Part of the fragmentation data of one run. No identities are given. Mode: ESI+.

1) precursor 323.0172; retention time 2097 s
<msms>
  <p Mz="175.0026" h="1"/>
  <p Mz="196.1334" h="1"/>
  <p Mz="223.0390" h="1"/>
  <p Mz="251.0342" h="13"/>
  <p Mz="295.0240" h="17"/>
  <p Mz="304.0245" h="18"/>
  <p Mz="305.0279" h="3"/>
  <p Mz="323.0189" h="100"/>
</msms>

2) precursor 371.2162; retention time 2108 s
<msms>
  <p Mz="210.1492" h="2"/>
  <p Mz="226.1442" h="6"/>
  <p Mz="227.1758" h="5"/>
  <p Mz="240.1235" h="5"/>
  <p Mz="242.1392" h="2"/>
  <p Mz="244.2024" h="17"/>
  <p Mz="336.2288" h="14"/>
  <p Mz="337.2127" h="48"/>
  <p Mz="353.2076" h="95"/>
  <p Mz="353.2569" h="6"/>
  <p Mz="354.2391" h="100"/>
  <p Mz="371.2182" h="2"/>
</msms>

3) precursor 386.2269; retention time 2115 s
<msms>
  <p Mz="196.1337" h="4"/>
  <p Mz="272.1975" h="5"/>
  <p Mz="323.1971" h="69"/>
  <p Mz="340.2238" h="4"/>
  <p Mz="341.2079" h="28"/>
  <p Mz="350.0668" h="13"/>
  <p Mz="368.0775" h="49"/>
  <p Mz="368.2187" h="100"/>
  <p Mz="368.2549" h="5"/>
  <p Mz="386.2293" h="8"/>
</msms>

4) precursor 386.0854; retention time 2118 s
<msms>
  <p Mz="196.1337" h="10"/>
  <p Mz="272.1975" h="6"/>
  <p Mz="323.1971" h="88"/>
  <p Mz="324.2008" h="2"/>
  <p Mz="340.2239" h="5"/>
  <p Mz="341.2079" h="31"/>
  <p Mz="350.0668" h="11"/>
  <p Mz="368.0776" h="30"/>
  <p Mz="368.2188" h="100"/>
  <p Mz="368.2551" h="3"/>
  <p Mz="369.0807" h="2"/>
  <p Mz="369.2221" h="6"/>
</msms>

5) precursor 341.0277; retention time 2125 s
<msms>
  <p Mz="196.1334" h="7"/>
  <p Mz="210.1491" h="31"/>
  <p Mz="223.1443" h="19"/>
  <p Mz="227.1756" h="19"/>
  <p Mz="228.1596" h="7"/>
  <p Mz="255.1707" h="6"/>
  <p Mz="276.7280" h="100"/>
  <p Mz="277.2296" h="32"/>
  <p Mz="322.2124" h="6"/>
  <p Mz="322.2491" h="14"/>
  <p Mz="323.0190" h="14"/>
  <p Mz="323.1967" h="57"/>
  <p Mz="331.2543" h="61"/>
  <p Mz="331.7573" h="20"/>
</msms>

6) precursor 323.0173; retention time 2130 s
<msms>
  <p Mz="196.1335" h="1"/>
  <p Mz="223.0392" h="1"/>
  <p Mz="251.0343" h="14"/>
  <p Mz="295.0241" h="18"/>
  <p Mz="304.0246" h="9"/>
  <p Mz="305.0280" h="1"/>
  <p Mz="323.0190" h="100"/>
</msms>

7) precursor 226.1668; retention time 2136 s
<msms>
  <p Mz="93.0324" h="7"/>
  <p Mz="100.1120" h="26"/>
  <p Mz="102.9848" h="22"/>
  <p Mz="107.0395" h="7"/>
  <p Mz="108.0131" h="6"/>
  <p Mz="119.9507" h="11"/>
  <p Mz="120.0237" h="27"/>
  <p Mz="121.9510" h="6"/>
  <p Mz="135.0144" h="7"/>
  <p Mz="144.0832" h="7"/>
  <p Mz="186.8432" h="7"/>
  <p Mz="190.0640" h="7"/>
  <p Mz="199.0864" h="8"/>
  <p Mz="209.1650" h="100"/>
</msms>

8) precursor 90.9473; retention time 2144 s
<msms>
  <p Mz="66.9284" h="25"/>
  <p Mz="78.9989" h="100"/>
  <p Mz="83.9967" h="37"/>
  <p Mz="88.0041" h="34"/>
  <p Mz="89.0024" h="36"/>
</msms>

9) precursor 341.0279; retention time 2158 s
<msms>
  <p Mz="209.1649" h="4"/>
  <p Mz="210.1492" h="29"/>
  <p Mz="211.1525" h="4"/>
  <p Mz="227.1758" h="18"/>
  <p Mz="228.1597" h="6"/>
  <p Mz="276.7281" h="100"/>
  <p Mz="277.2298" h="35"/>
  <p Mz="277.7314" h="3"/>
  <p Mz="322.2495" h="7"/>
  <p Mz="323.0191" h="17"/>
  <p Mz="323.1969" h="40"/>
  <p Mz="324.1811" h="8"/>
  <p Mz="331.2545" h="61"/>
  <p Mz="331.7564" h="26"/>
</msms>

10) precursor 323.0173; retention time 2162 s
<msms>
  <p Mz="196.1335" h="1"/>
  <p Mz="223.0392" h="1"/>
  <p Mz="251.0342" h="14"/>
  <p Mz="295.0240" h="18"/>
  <p Mz="304.0245" h="8"/>
  <p Mz="305.0280" h="1"/>
  <p Mz="323.0188" h="100"/>
</msms>

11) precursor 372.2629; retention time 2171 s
<msms>
  <p Mz="172.1125" h="2"/>
  <p Mz="210.1494" h="2"/>
  <p Mz="227.1760" h="3"/>
  <p Mz="228.1751" h="10"/>
  <p Mz="241.1553" h="2"/>
  <p Mz="244.2025" h="2"/>
  <p Mz="245.1866" h="4"/>
  <p Mz="245.2015" h="9"/>
  <p Mz="336.2289" h="5"/>
  <p Mz="337.2130" h="40"/>
  <p Mz="338.2164" h="6"/>
  <p Mz="354.2397" h="57"/>
  <p Mz="355.2379" h="59"/>
  <p Mz="372.2653" h="100"/>
</msms>

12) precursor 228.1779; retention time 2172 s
<msms>
  <p Mz="100.1122" h="5"/>
  <p Mz="101.1152" h="3"/>
  <p Mz="102.9849" h="5"/>
  <p Mz="110.0602" h="6"/>
  <p Mz="120.0238" h="5"/>
  <p Mz="160.1333" h="8"/>
  <p Mz="164.1457" h="78"/>
  <p Mz="168.1746" h="4"/>
  <p Mz="186.1283" h="5"/>
  <p Mz="209.1653" h="4"/>
  <p Mz="210.1684" h="100"/>
  <p Mz="213.1786" h="7"/>
  <p Mz="214.1816" h="10"/>
  <p Mz="228.1749" h="75"/>
</msms>

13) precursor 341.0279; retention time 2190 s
<msms>
  <p Mz="209.1653" h="3"/>
  <p Mz="210.1493" h="31"/>
  <p Mz="211.1525" h="4"/>
  <p Mz="227.1758" h="18"/>
  <p Mz="228.1598" h="7"/>
  <p Mz="276.7281" h="100"/>
  <p Mz="277.2298" h="36"/>
  <p Mz="277.7313" h="3"/>
  <p Mz="322.2493" h="7"/>
  <p Mz="323.0193" h="7"/>
  <p Mz="323.1968" h="17"/>
  <p Mz="331.2545" h="63"/>
  <p Mz="331.7562" h="23"/>
  <p Mz="332.2578" h="3"/>
</msms>

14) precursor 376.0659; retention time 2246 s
<msms>
  <p Mz="101.0548" h="18"/>
  <p Mz="114.0915" h="7"/>
  <p Mz="115.0947" h="5"/>
  <p Mz="226.1338" h="3"/>
  <p Mz="242.1389" h="14"/>
  <p Mz="243.1423" h="21"/>
  <p Mz="244.1445" h="28"/>
  <p Mz="245.1459" h="4"/>
  <p Mz="337.2134" h="3"/>
  <p Mz="339.2181" h="11"/>
  <p Mz="348.0983" h="4"/>
  <p Mz="355.2230" h="5"/>
  <p Mz="357.2288" h="100"/>
  <p Mz="358.2313" h="13"/>
</msms>

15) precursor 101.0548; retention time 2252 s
<msms>
  <p Mz="52.7698" h="14"/>
  <p Mz="56.1459" h="14"/>
  <p Mz="60.8092" h="14"/>
  <p Mz="66.6529" h="14"/>
  <p Mz="72.0809" h="20"/>
  <p Mz="78.5965" h="14"/>
  <p Mz="79.7753" h="14"/>
  <p Mz="81.2402" h="15"/>
  <p Mz="84.0807" h="30"/>
  <p Mz="84.6850" h="14"/>
  <p Mz="93.0573" h="100"/>
  <p Mz="95.7376" h="16"/>
  <p Mz="96.6156" h="15"/>
  <p Mz="97.2734" h="15"/>
</msms>

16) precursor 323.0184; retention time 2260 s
<msms>
  <p Mz="223.0390" h="1"/>
  <p Mz="251.0339" h="14"/>
  <p Mz="295.0237" h="18"/>
  <p Mz="304.0242" h="5"/>
  <p Mz="305.0277" h="1"/>
  <p Mz="323.0185" h="100"/>
</msms>

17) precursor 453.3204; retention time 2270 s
<msms>
  <p Mz="209.1653" h="12"/>
  <p Mz="210.1493" h="3"/>
  <p Mz="226.1918" h="6"/>
  <p Mz="336.2287" h="14"/>
  <p Mz="417.3234" h="4"/>
  <p Mz="435.3338" h="100"/>
</msms>

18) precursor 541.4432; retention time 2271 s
<msms>
  <p Mz="201.1022" h="10"/>
  <p Mz="355.2422" h="6"/>
  <p Mz="448.3003" h="6"/>
  <p Mz="450.3153" h="17"/>
  <p Mz="453.3438" h="100"/>
  <p Mz="455.3182" h="19"/>
  <p Mz="466.3105" h="13"/>
  <p Mz="468.3261" h="9"/>
  <p Mz="485.3295" h="14"/>
  <p Mz="486.3367" h="44"/>
  <p Mz="496.3207" h="7"/>
  <p Mz="497.3519" h="10"/>
  <p Mz="523.2415" h="6"/>
  <p Mz="523.3322" h="49"/>
</msms>

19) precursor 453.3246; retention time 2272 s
<msms>
  <p Mz="209.1664" h="12"/>
  <p Mz="210.1504" h="4"/>
  <p Mz="226.1930" h="7"/>
  <p Mz="336.2304" h="14"/>
  <p Mz="417.3256" h="4"/>
  <p Mz="435.3361" h="100"/>
  <p Mz="436.3398" h="4"/>
</msms>

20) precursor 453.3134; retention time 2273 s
<msms>
  <p Mz="209.1652" h="11"/>
  <p Mz="210.1492" h="4"/>
  <p Mz="226.1917" h="6"/>
  <p Mz="336.2285" h="13"/>
  <p Mz="417.3232" h="3"/>
  <p Mz="435.3336" h="100"/>
</msms>

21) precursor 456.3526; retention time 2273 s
<msms>
  <p Mz="209.1650" h="20"/>
  <p Mz="210.1683" h="26"/>
  <p Mz="211.1523" h="5"/>
  <p Mz="211.1716" h="12"/>
  <p Mz="226.1916" h="6"/>
  <p Mz="227.1950" h="7"/>
  <p Mz="337.2320" h="11"/>
  <p Mz="338.2346" h="19"/>
  <p Mz="339.2370" h="5"/>
  <p Mz="419.3291" h="6"/>
  <p Mz="436.3368" h="7"/>
  <p Mz="437.3395" h="100"/>
  <p Mz="438.3423" h="49"/>
  <p Mz="456.3525" h="74"/>
</msms>

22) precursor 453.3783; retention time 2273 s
<msms>
  <p Mz="209.1652" h="10"/>
  <p Mz="210.1492" h="3"/>
  <p Mz="226.1917" h="5"/>
  <p Mz="336.2285" h="11"/>
  <p Mz="417.3232" h="3"/>
  <p Mz="435.3335" h="100"/>
</msms>

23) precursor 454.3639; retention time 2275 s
<msms>
  <p Mz="209.1664" h="20"/>
  <p Mz="210.1504" h="6"/>
  <p Mz="226.1930" h="9"/>
  <p Mz="326.2826" h="2"/>
  <p Mz="336.2305" h="18"/>
  <p Mz="343.3092" h="3"/>
  <p Mz="417.3258" h="4"/>
  <p Mz="435.3363" h="100"/>
  <p Mz="436.3396" h="28"/>
</msms>

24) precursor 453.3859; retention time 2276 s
<msms>
  <p Mz="209.1651" h="10"/>
  <p Mz="210.1491" h="3"/>
  <p Mz="226.1916" h="5"/>
  <p Mz="336.2284" h="11"/>
  <p Mz="417.3229" h="3"/>
  <p Mz="435.3333" h="100"/>
</msms>

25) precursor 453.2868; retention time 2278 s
<msms>
  <p Mz="209.1651" h="10"/>
  <p Mz="210.1491" h="3"/>
  <p Mz="226.1916" h="6"/>
  <p Mz="336.2285" h="12"/>
  <p Mz="417.3230" h="3"/>
  <p Mz="435.3334" h="100"/>
</msms>

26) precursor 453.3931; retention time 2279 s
<msms>
  <p Mz="209.1651" h="10"/>
  <p Mz="210.1491" h="3"/>
  <p Mz="226.1916" h="5"/>
  <p Mz="336.2284" h="10"/>
  <p Mz="417.3229" h="2"/>
  <p Mz="435.3334" h="100"/>
</msms>

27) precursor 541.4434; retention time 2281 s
<msms>
  <p Mz="201.1031" h="13"/>
  <p Mz="202.1068" h="8"/>
  <p Mz="306.7595" h="4"/>
  <p Mz="335.6997" h="4"/>
  <p Mz="354.7871" h="4"/>
  <p Mz="423.4332" h="4"/>
  <p Mz="449.3163" h="5"/>
  <p Mz="453.3457" h="21"/>
  <p Mz="454.3495" h="100"/>
  <p Mz="498.3663" h="12"/>
  <p Mz="512.3609" h="6"/>
  <p Mz="524.1198" h="9"/>
  <p Mz="524.3442" h="9"/>
  <p Mz="535.7269" h="4"/>
</msms>

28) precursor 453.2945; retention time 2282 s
<msms>
  <p Mz="209.1652" h="11"/>
  <p Mz="210.1492" h="3"/>
  <p Mz="226.1917" h="5"/>
  <p Mz="336.2285" h="11"/>
  <p Mz="417.3230" h="3"/>
  <p Mz="435.3335" h="100"/>
</msms>

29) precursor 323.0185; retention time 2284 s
<msms>
  <p Mz="223.0390" h="2"/>
  <p Mz="251.0339" h="20"/>
  <p Mz="267.0289" h="1"/>
  <p Mz="295.0237" h="24"/>
  <p Mz="323.0185" h="100"/>
</msms>

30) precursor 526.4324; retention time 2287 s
<msms>
  <p Mz="337.2132" h="5"/>
  <p Mz="354.2388" h="8"/>
  <p Mz="355.2230" h="9"/>
  <p Mz="382.2341" h="22"/>
  <p Mz="399.2601" h="8"/>
  <p Mz="411.3698" h="21"/>
  <p Mz="412.3730" h="100"/>
  <p Mz="413.3760" h="19"/>
  <p Mz="454.3473" h="15"/>
  <p Mz="458.3423" h="8"/>
  <p Mz="464.2750" h="5"/>
  <p Mz="482.2867" h="14"/>
  <p Mz="508.3933" h="10"/>
  <p Mz="509.2973" h="43"/>
</msms>

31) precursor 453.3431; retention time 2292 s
<msms>
  <p Mz="209.1665" h="17"/>
  <p Mz="210.1505" h="5"/>
  <p Mz="226.1932" h="9"/>
  <p Mz="336.2307" h="17"/>
  <p Mz="343.3095" h="3"/>
  <p Mz="417.3260" h="4"/>
  <p Mz="435.3366" h="100"/>
  <p Mz="436.3399" h="28"/>
  <p Mz="453.3470" h="77"/>
</msms>

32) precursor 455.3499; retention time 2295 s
<msms>
  <p Mz="209.1650" h="19"/>
  <p Mz="210.1489" h="4"/>
  <p Mz="210.1682" h="18"/>
  <p Mz="211.1522" h="4"/>
  <p Mz="226.1914" h="6"/>
  <p Mz="227.1948" h="6"/>
  <p Mz="327.2838" h="3"/>
  <p Mz="336.2283" h="6"/>
  <p Mz="337.2316" h="19"/>
  <p Mz="418.3259" h="7"/>
  <p Mz="436.3363" h="85"/>
  <p Mz="437.3394" h="3"/>
  <p Mz="455.3495" h="100"/>
</msms>

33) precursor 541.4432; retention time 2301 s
<msms>
  <p Mz="201.1035" h="2"/>
  <p Mz="210.1503" h="2"/>
  <p Mz="244.2034" h="10"/>
  <p Mz="298.1778" h="9"/>
  <p Mz="336.2300" h="4"/>
  <p Mz="337.2141" h="15"/>
  <p Mz="354.2408" h="16"/>
  <p Mz="397.2832" h="5"/>
  <p Mz="414.3100" h="14"/>
  <p Mz="453.3463" h="33"/>
  <p Mz="506.3365" h="3"/>
  <p Mz="523.3635" h="25"/>
  <p Mz="524.3471" h="100"/>
</msms>

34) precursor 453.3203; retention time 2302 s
<msms>
  <p Mz="209.1662" h="12"/>
  <p Mz="210.1502" h="3"/>
  <p Mz="226.1928" h="6"/>
  <p Mz="336.2302" h="13"/>
  <p Mz="417.3253" h="3"/>
  <p Mz="435.3358" h="100"/>
</msms>

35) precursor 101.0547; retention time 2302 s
<msms>
  <p Mz="55.9768" h="45"/>
  <p Mz="64.9549" h="43"/>
  <p Mz="71.8839" h="43"/>
  <p Mz="72.0808" h="49"/>
  <p Mz="79.0079" h="49"/>
  <p Mz="80.0323" h="48"/>
  <p Mz="88.9025" h="42"/>
  <p Mz="93.0571" h="100"/>
</msms>

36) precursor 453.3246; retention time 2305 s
<msms>
  <p Mz="209.1651" h="11"/>
  <p Mz="210.1491" h="4"/>
  <p Mz="226.1916" h="6"/>
  <p Mz="336.2284" h="13"/>
  <p Mz="417.3229" h="3"/>
  <p Mz="435.3333" h="100"/>
  <p Mz="436.3372" h="2"/>
</msms>

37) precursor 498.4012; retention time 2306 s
<msms>
  <p Mz="337.2123" h="28"/>
  <p Mz="354.2389" h="38"/>
  <p Mz="355.2231" h="16"/>
  <p Mz="371.2657" h="12"/>
  <p Mz="372.2495" h="9"/>
  <p Mz="382.2340" h="34"/>
  <p Mz="440.3125" h="15"/>
  <p Mz="454.2918" h="9"/>
  <p Mz="455.3231" h="11"/>
  <p Mz="463.2918" h="14"/>
  <p Mz="481.3024" h="100"/>
  <p Mz="481.3374" h="23"/>
  <p Mz="482.2860" h="19"/>
  <p Mz="482.3419" h="23"/>
</msms>

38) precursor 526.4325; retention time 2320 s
<msms>
  <p Mz="337.2124" h="16"/>
  <p Mz="355.2227" h="40"/>
  <p Mz="410.1446" h="9"/>
  <p Mz="411.1418" h="12"/>
  <p Mz="412.2444" h="61"/>
  <p Mz="412.2814" h="18"/>
  <p Mz="412.3728" h="17"/>
  <p Mz="426.2593" h="25"/>
  <p Mz="438.2953" h="16"/>
  <p Mz="443.2861" h="18"/>
  <p Mz="452.3123" h="11"/>
  <p Mz="454.3466" h="37"/>
  <p Mz="509.2120" h="17"/>
  <p Mz="509.3331" h="100"/>
</msms>

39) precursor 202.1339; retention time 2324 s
<msms>
  <p Mz="84.0807" h="1"/>
  <p Mz="94.0652" h="1"/>
  <p Mz="108.0444" h="25"/>
  <p Mz="109.0477" h="2"/>
  <p Mz="145.0496" h="5"/>
  <p Mz="146.0840" h="2"/>
  <p Mz="161.1074" h="2"/>
  <p Mz="184.0755" h="2"/>
  <p Mz="202.1339" h="100"/>
</msms>

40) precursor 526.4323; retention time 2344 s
<msms>
  <p Mz="337.2117" h="17"/>
  <p Mz="354.2375" h="15"/>
  <p Mz="385.3177" h="12"/>
  <p Mz="411.3327" h="17"/>
  <p Mz="411.3693" h="100"/>
  <p Mz="412.3724" h="38"/>
  <p Mz="451.3204" h="18"/>
  <p Mz="453.3441" h="56"/>
  <p Mz="467.2943" h="26"/>
  <p Mz="470.3404" h="11"/>
  <p Mz="495.3547" h="12"/>
  <p Mz="507.3531" h="12"/>
  <p Mz="507.3928" h="12"/>
  <p Mz="508.3589" h="53"/>
</msms>

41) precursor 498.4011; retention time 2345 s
<msms>
  <p Mz="210.1490" h="14"/>
  <p Mz="258.2178" h="10"/>
  <p Mz="272.1970" h="25"/>
  <p Mz="337.2122" h="100"/>
  <p Mz="354.2389" h="29"/>
  <p Mz="355.2230" h="35"/>
  <p Mz="358.2700" h="15"/>
  <p Mz="368.2545" h="43"/>
  <p Mz="382.2339" h="76"/>
  <p Mz="453.3074" h="9"/>
  <p Mz="454.2912" h="20"/>
  <p Mz="468.3068" h="11"/>
  <p Mz="481.3019" h="21"/>
  <p Mz="481.3391" h="22"/>
</msms>

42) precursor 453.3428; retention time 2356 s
<msms>
  <p Mz="209.1665" h="16"/>
  <p Mz="210.1505" h="5"/>
  <p Mz="226.1930" h="11"/>
  <p Mz="336.2306" h="19"/>
  <p Mz="337.2342" h="3"/>
  <p Mz="343.3094" h="3"/>
  <p Mz="417.3260" h="4"/>
  <p Mz="435.3365" h="84"/>
  <p Mz="436.3398" h="25"/>
  <p Mz="453.3466" h="100"/>
</msms>

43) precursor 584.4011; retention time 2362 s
<msms>
  <p Mz="323.1991" h="22"/>
  <p Mz="337.2149" h="23"/>
  <p Mz="354.2417" h="25"/>
  <p Mz="439.3316" h="13"/>
  <p Mz="457.3422" h="15"/>
  <p Mz="470.3740" h="13"/>
  <p Mz="548.3859" h="13"/>
  <p Mz="549.3688" h="50"/>
  <p Mz="550.3729" h="20"/>
  <p Mz="566.3961" h="100"/>
  <p Mz="567.3692" h="18"/>
  <p Mz="567.4051" h="33"/>
  <p Mz="568.3812" h="13"/>
  <p Mz="584.4060" h="89"/>
</msms>

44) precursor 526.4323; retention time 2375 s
<msms>
  <p Mz="337.2121" h="12"/>
  <p Mz="369.1435" h="14"/>
  <p Mz="395.1259" h="15"/>
  <p Mz="411.3692" h="33"/>
  <p Mz="412.1895" h="100"/>
  <p Mz="412.3740" h="12"/>
  <p Mz="413.1926" h="14"/>
  <p Mz="453.3450" h="15"/>
  <p Mz="454.1943" h="10"/>
  <p Mz="467.2031" h="10"/>
  <p Mz="482.2281" h="12"/>
  <p Mz="508.2075" h="45"/>
  <p Mz="508.3517" h="25"/>
  <p Mz="509.3329" h="10"/>
</msms>

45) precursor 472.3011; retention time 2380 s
<msms>
  <p Mz="231.1704" h="3"/>
  <p Mz="242.1388" h="4"/>
  <p Mz="323.1966" h="21"/>
  <p Mz="324.2000" h="22"/>
  <p Mz="341.2071" h="14"/>
  <p Mz="342.2107" h="11"/>
  <p Mz="358.2700" h="4"/>
  <p Mz="359.2736" h="4"/>
  <p Mz="437.2841" h="4"/>
  <p Mz="454.2913" h="65"/>
  <p Mz="455.2943" h="100"/>
</msms>

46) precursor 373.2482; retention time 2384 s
<msms>
  <p Mz="227.1755" h="2"/>
  <p Mz="228.1747" h="6"/>
  <p Mz="242.1388" h="3"/>
  <p Mz="245.2012" h="10"/>
  <p Mz="337.2122" h="39"/>
  <p Mz="338.2158" h="3"/>
  <p Mz="355.2230" h="100"/>
  <p Mz="356.2262" h="3"/>
  <p Mz="373.2485" h="71"/>
</msms>

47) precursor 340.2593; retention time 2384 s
<msms>
  <p Mz="209.1650" h="3"/>
  <p Mz="210.1490" h="28"/>
  <p Mz="227.1755" h="19"/>
  <p Mz="228.1594" h="5"/>
  <p Mz="267.7226" h="5"/>
  <p Mz="276.7278" h="100"/>
  <p Mz="277.2295" h="8"/>
  <p Mz="322.0348" h="9"/>
  <p Mz="322.2491" h="6"/>
  <p Mz="323.1964" h="10"/>
  <p Mz="330.7620" h="9"/>
  <p Mz="331.2539" h="87"/>
  <p Mz="331.7276" h="4"/>
  <p Mz="331.7556" h="19"/>
</msms>

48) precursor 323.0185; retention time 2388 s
<msms>
  <p Mz="175.0023" h="1"/>
  <p Mz="196.1332" h="1"/>
  <p Mz="223.0389" h="1"/>
  <p Mz="251.0339" h="13"/>
  <p Mz="295.0237" h="17"/>
  <p Mz="304.0241" h="14"/>
  <p Mz="305.0275" h="2"/>
  <p Mz="323.0185" h="100"/>
</msms>

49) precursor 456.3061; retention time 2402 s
<msms>
  <p Mz="209.1650" h="11"/>
  <p Mz="210.1683" h="12"/>
  <p Mz="211.1523" h="3"/>
  <p Mz="211.1717" h="5"/>
  <p Mz="226.1915" h="3"/>
  <p Mz="227.1949" h="4"/>
  <p Mz="337.2317" h="6"/>
  <p Mz="338.2345" h="11"/>
  <p Mz="419.3290" h="5"/>
  <p Mz="435.3335" h="5"/>
  <p Mz="437.3394" h="100"/>
  <p Mz="438.3427" h="4"/>
</msms>

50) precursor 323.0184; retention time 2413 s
<msms>
  <p Mz="175.0024" h="1"/>
  <p Mz="223.0390" h="2"/>
  <p Mz="251.0339" h="21"/>
  <p Mz="267.0289" h="1"/>
  <p Mz="295.0237" h="26"/>
  <p Mz="305.0277" h="8"/>
  <p Mz="323.0186" h="100"/>
</msms>

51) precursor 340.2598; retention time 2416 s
<msms>
  <p Mz="210.1490" h="42"/>
  <p Mz="227.1756" h="25"/>
  <p Mz="228.1595" h="8"/>
  <p Mz="267.7229" h="5"/>
  <p Mz="275.7201" h="45"/>
  <p Mz="276.2217" h="40"/>
  <p Mz="276.7277" h="100"/>
  <p Mz="322.0347" h="14"/>
  <p Mz="322.2492" h="6"/>
  <p Mz="323.1963" h="5"/>
  <p Mz="330.2464" h="26"/>
  <p Mz="330.7485" h="30"/>
  <p Mz="331.2537" h="84"/>
  <p Mz="331.7556" h="15"/>
</msms>

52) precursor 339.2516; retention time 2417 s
<msms>
  <p Mz="209.1650" h="3"/>
  <p Mz="210.1490" h="21"/>
  <p Mz="226.1438" h="5"/>
  <p Mz="226.1677" h="7"/>
  <p Mz="227.1755" h="9"/>
  <p Mz="228.1594" h="4"/>
  <p Mz="266.7149" h="8"/>
  <p Mz="275.7200" h="100"/>
  <p Mz="276.2217" h="28"/>
  <p Mz="321.0032" h="4"/>
  <p Mz="324.2646" h="4"/>
  <p Mz="330.2464" h="66"/>
  <p Mz="330.7491" h="25"/>
  <p Mz="331.2540" h="30"/>
</msms>

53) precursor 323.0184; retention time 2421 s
<msms>
  <p Mz="175.0024" h="1"/>
  <p Mz="223.0390" h="1"/>
  <p Mz="251.0340" h="10"/>
  <p Mz="295.0238" h="12"/>
  <p Mz="304.0241" h="40"/>
  <p Mz="305.0276" h="6"/>
  <p Mz="323.0186" h="100"/>
</msms>

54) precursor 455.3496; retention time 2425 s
<msms>
  <p Mz="209.1650" h="21"/>
  <p Mz="210.1490" h="6"/>
  <p Mz="210.1682" h="20"/>
  <p Mz="211.1522" h="5"/>
  <p Mz="226.1914" h="7"/>
  <p Mz="227.1948" h="6"/>
  <p Mz="327.2837" h="4"/>
  <p Mz="336.2282" h="7"/>
  <p Mz="337.2316" h="20"/>
  <p Mz="418.3259" h="7"/>
  <p Mz="436.3363" h="82"/>
  <p Mz="437.3394" h="7"/>
  <p Mz="455.3494" h="100"/>
</msms>

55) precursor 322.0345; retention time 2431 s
<msms>
  <p Mz="304.0240" h="100"/>
  <p Mz="322.0347" h="15"/>
</msms>

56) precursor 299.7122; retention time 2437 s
<msms>
  <p Mz="114.0914" h="16"/>
  <p Mz="193.1386" h="11"/>
  <p Mz="214.1437" h="3"/>
  <p Mz="216.1231" h="6"/>
  <p Mz="220.1678" h="2"/>
  <p Mz="234.1650" h="100"/>
  <p Mz="241.1548" h="6"/>
  <p Mz="242.1387" h="5"/>
  <p Mz="250.1544" h="14"/>
  <p Mz="272.1677" h="2"/>
  <p Mz="282.1937" h="6"/>
  <p Mz="282.6955" h="4"/>
  <p Mz="290.7071" h="56"/>
  <p Mz="291.2093" h="14"/>
</msms>

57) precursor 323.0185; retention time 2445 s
<msms>
  <p Mz="223.0391" h="2"/>
  <p Mz="251.0339" h="20"/>
  <p Mz="267.0290" h="1"/>
  <p Mz="295.0237" h="25"/>
  <p Mz="305.0277" h="11"/>
  <p Mz="323.0186" h="100"/>
</msms>

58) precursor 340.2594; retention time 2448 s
<msms>
  <p Mz="210.1490" h="34"/>
  <p Mz="227.1756" h="23"/>
  <p Mz="228.1595" h="6"/>
  <p Mz="267.7227" h="13"/>
  <p Mz="275.7202" h="6"/>
  <p Mz="276.2219" h="7"/>
  <p Mz="276.7278" h="97"/>
  <p Mz="277.2295" h="18"/>
  <p Mz="322.0348" h="11"/>
  <p Mz="322.2491" h="6"/>
  <p Mz="330.2465" h="10"/>
  <p Mz="330.7484" h="12"/>
  <p Mz="331.2539" h="100"/>
  <p Mz="331.7556" h="26"/>
</msms>

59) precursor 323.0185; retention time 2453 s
<msms>
  <p Mz="175.0023" h="1"/>
  <p Mz="251.0339" h="9"/>
  <p Mz="295.0237" h="11"/>
  <p Mz="304.0240" h="53"/>
  <p Mz="305.0275" h="8"/>
  <p Mz="323.0185" h="100"/>
</msms>

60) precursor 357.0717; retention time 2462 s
<msms>
  <p Mz="209.1650" h="24"/>
  <p Mz="242.1387" h="36"/>
  <p Mz="250.1546" h="24"/>
  <p Mz="290.7076" h="23"/>
  <p Mz="291.2093" h="30"/>
  <p Mz="291.7104" h="38"/>
  <p Mz="314.9701" h="31"/>
  <p Mz="322.0349" h="24"/>
  <p Mz="338.2160" h="33"/>
  <p Mz="347.2491" h="67"/>
  <p Mz="347.2849" h="33"/>
  <p Mz="347.7345" h="47"/>
  <p Mz="347.7528" h="100"/>
  <p Mz="348.2395" h="43"/>
</msms>

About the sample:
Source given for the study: environmental samples
MS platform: LTQ Orbitrap Velos Pro
Preparation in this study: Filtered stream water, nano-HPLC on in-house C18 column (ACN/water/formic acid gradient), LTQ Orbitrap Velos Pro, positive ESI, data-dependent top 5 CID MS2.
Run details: time: day 0; treatment: DBNPA biocide; material: stream water; setting: Alex Branch stream; health: hydraulic fracturing impacted; microcosm type: abiotic
Title: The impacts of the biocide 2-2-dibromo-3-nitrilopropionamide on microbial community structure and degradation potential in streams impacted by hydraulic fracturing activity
